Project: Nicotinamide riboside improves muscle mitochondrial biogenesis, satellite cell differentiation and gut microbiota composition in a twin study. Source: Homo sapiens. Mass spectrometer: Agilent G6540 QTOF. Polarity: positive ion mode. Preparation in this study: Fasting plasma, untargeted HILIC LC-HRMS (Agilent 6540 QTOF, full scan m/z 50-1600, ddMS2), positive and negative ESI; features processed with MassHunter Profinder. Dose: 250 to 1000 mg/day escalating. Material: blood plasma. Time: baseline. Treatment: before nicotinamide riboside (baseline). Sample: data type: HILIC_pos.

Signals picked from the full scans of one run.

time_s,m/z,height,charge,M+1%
354,791.513,1.0e3,1,53
354,483.407,8.2e2,-,-
355,247.093,2.2e3,-,-
355,188.103,6.2e2,-,-
355,283.175,6.0e2,-,-
355,364.341,8.8e2,-,-
355,90.935,5.5e2,-,-
355,453.399,5.0e2,-,-
355,513.419,4.9e2,-,-
355,237.232,4.7e2,-,-
356,147.113,2.6e3,-,-
356,310.311,1.8e3,1,35
356,195.185,5.4e2,-,-
357,148.097,7.4e2,-,-
357,391.341,5.1e2,-,-
357,312.326,7.6e2,-,-
357,336.317,7.0e2,-,-
357,600.466,6.8e2,-,-
357,266.222,5.7e2,-,-
357,171.149,5.2e2,-,-
357,196.124,5.0e2,-,-
358,116.070,5.6e2,-,-
358,208.131,5.5e2,-,-
358,330.238,4.6e2,-,-
358,156.113,4.6e2,-,-
358,181.135,4.0e2,-,-
359,145.075,3.9e2,-,-
359,171.076,2.0e3,-,-
359,56.049,1.8e3,-,-
359,416.147,7.4e2,-,-
359,189.087,6.6e2,-,-
359,141.066,4.5e2,-,-
359,572.237,4.2e2,-,-
359,123.055,4.2e2,-,-
360,164.029,1.6e3,-,-
360,157.170,1.5e3,-,-
360,173.091,1.1e3,-,-
360,119.089,1.0e3,-,-
360,707.490,4.9e2,-,-
360,203.062,4.7e2,-,-
360,162.075,4.5e2,-,-
360,171.147,4.4e2,-,-
360,394.165,7.7e2,-,-
360,584.473,6.1e2,-,-
360,708.500,4.7e2,-,-
360,216.970,4.6e2,-,-
361,663.454,1.4e3,-,-
361,784.525,4.4e2,-,-
361,469.388,3.9e2,-,-
362,203.113,1.1e3,-,-
362,197.091,9.9e2,-,-
362,227.175,8.6e2,-,-
362,157.133,3.9e2,-,-
362,317.056,5.9e2,-,-
362,209.137,5.9e2,-,-
362,392.291,5.8e2,-,-
362,115.086,4.2e2,-,-
363,184.072,9.5e2,-,-
363,237.232,5.1e2,-,-
363,251.183,4.8e2,-,-
363,223.989,4.3e2,-,-
364,452.394,1.4e3,-,-
364,147.113,7.8e2,-,-
364,262.129,7.4e2,-,-
364,226.180,4.6e2,-,-
364,322.287,4.6e2,-,-
365,244.192,6.6e2,-,-
365,378.323,5.4e2,-,-
365,178.106,4.4e2,-,-
366,382.380,1.2e3,-,-
366,167.013,5.3e2,-,-
366,350.326,1.5e3,-,-
366,367.149,7.9e2,-,-
366,210.160,5.7e2,-,-
366,317.059,5.6e2,-,-
366,250.178,4.8e2,-,-
367,225.134,5.7e2,-,-
367,282.280,5.5e2,-,-
368,384.347,8.7e2,-,-
368,155.081,7.1e2,-,-
368,242.225,4.8e2,-,-
368,428.381,4.6e2,-,-
368,384.401,4.4e2,-,-
369,143.117,1.0e3,-,-
369,378.327,6.1e2,-,-
369,195.185,4.8e2,-,-
369,196.145,3.9e2,-,-
370,88.039,1.3e3,-,-
370,614.484,9.5e2,-,-
370,196.001,9.0e2,-,-
370,122.054,9.9e2,-,-
370,527.435,8.5e2,-,-
370,469.397,4.0e2,-,-
371,212.144,8.5e2,-,-
371,243.287,7.1e2,-,-
371,317.054,5.9e2,-,-
371,664.457,5.9e2,-,-
371,136.112,6.8e2,-,-
371,226.160,6.1e2,-,-
371,322.285,5.1e2,-,-
